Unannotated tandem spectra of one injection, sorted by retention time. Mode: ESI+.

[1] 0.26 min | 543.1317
> 50 %: 543.1325; 200.9749 | 10–50 %: 485.3039; 381.0789; 158.9642 | ≤ 10 %: 513.7558; 486.3036; 423.0431; 365.1054; 313.0597; 279.0378; 260.9836; 244.9729; 201.9777; 184.0054; 164.9197; 62.9822; 61.8963

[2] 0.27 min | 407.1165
> 50 %: 407.1158 | 10–50 %: 365.1060; 347.0845; 155.0191 | ≤ 10 %: 366.1093; 257.0510; 245.0624; 227.0394; 203.0543; 203.0383; 197.0293; 187.0458; 185.0298; 173.0300; 169.0346; 161.0296; 145.0345; 143.0195

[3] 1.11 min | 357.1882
> 50 %: 357.1895 | 10–50 %: 70.0657 | ≤ 10 %: 131.1416

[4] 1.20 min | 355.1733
> 50 %: 355.1750 | 10–50 %: 70.0653 | ≤ 10 %: 337.1265; 332.7228; 137.0704; 112.0873; 69.9419; 63.0703

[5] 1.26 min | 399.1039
> 50 %: 245.0110 | ≤ 10 %: 229.0396; 155.1042; 149.0604; 141.0567; 71.0861

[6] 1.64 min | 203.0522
> 50 %: 203.0528 | ≤ 10 %: 196.9552; 185.0972; 185.0476; 175.1122; 175.0744; 161.0966; 152.8419; 121.0644; 105.0704; 69.0338; 67.0465; 56.9654

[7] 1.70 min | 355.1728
> 50 %: 355.1736 | 10–50 %: 70.0652 | ≤ 10 %: 224.0656; 187.9259; 181.0490

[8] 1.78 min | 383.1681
> 50 %: 383.1650 | 10–50 %: 70.0656 | ≤ 10 %: 259.0518; 213.0414

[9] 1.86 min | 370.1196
> 50 %: 370.1170 | 10–50 %: 337.0912; 332.0581; 70.0656 | ≤ 10 %: 351.1761; 264.0597; 256.2625; 217.0385; 112.0873; 80.0959; 57.9325; 57.0731

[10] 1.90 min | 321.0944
> 50 %: 303.1416 | 10–50 %: 321.0947 | ≤ 10 %: 304.1458; 163.0397

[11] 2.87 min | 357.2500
> 50 %: 112.0871; 70.0655 | 10–50 %: 357.2503 | ≤ 10 %: 113.0904; 71.0688

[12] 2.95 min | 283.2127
> 50 %: 112.0871; 70.0655 | 10–50 %: 283.2130 | ≤ 10 %: 113.0905; 71.0688

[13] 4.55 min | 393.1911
> 50 %: 393.1891; 205.1219; 175.0757; 149.0965; 135.0809; 125.0960; 123.0805; 121.1013; 121.0651; 109.1010; 109.0650; 107.0856; 99.0441; 95.0493; 93.0701; 81.0702; 71.0496 | 10–50 %: 127.1120

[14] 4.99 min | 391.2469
> 50 %: 391.2484 | 10–50 %: 161.0965; 149.0593; 149.0239; 135.0802; 127.1119; 125.0959; 119.0854; 109.1013; 109.0651; 107.0859; 99.0442; 97.0649; 95.0857; 95.0494; 93.0701; 81.0701; 71.0859

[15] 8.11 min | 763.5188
> 50 %: 763.5198 | 10–50 %: 95.0858; 89.0599 | ≤ 10 %: 381.8867; 327.8755; 248.1268; 218.0352; 184.0740; 109.1013; 107.0858; 93.0705; 71.0860; 66.0868

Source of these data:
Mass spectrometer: Q Exactive
Run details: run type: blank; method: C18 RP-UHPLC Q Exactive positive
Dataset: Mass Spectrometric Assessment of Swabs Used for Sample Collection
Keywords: Swab, metabolomics, GNPS, feces
MassIVE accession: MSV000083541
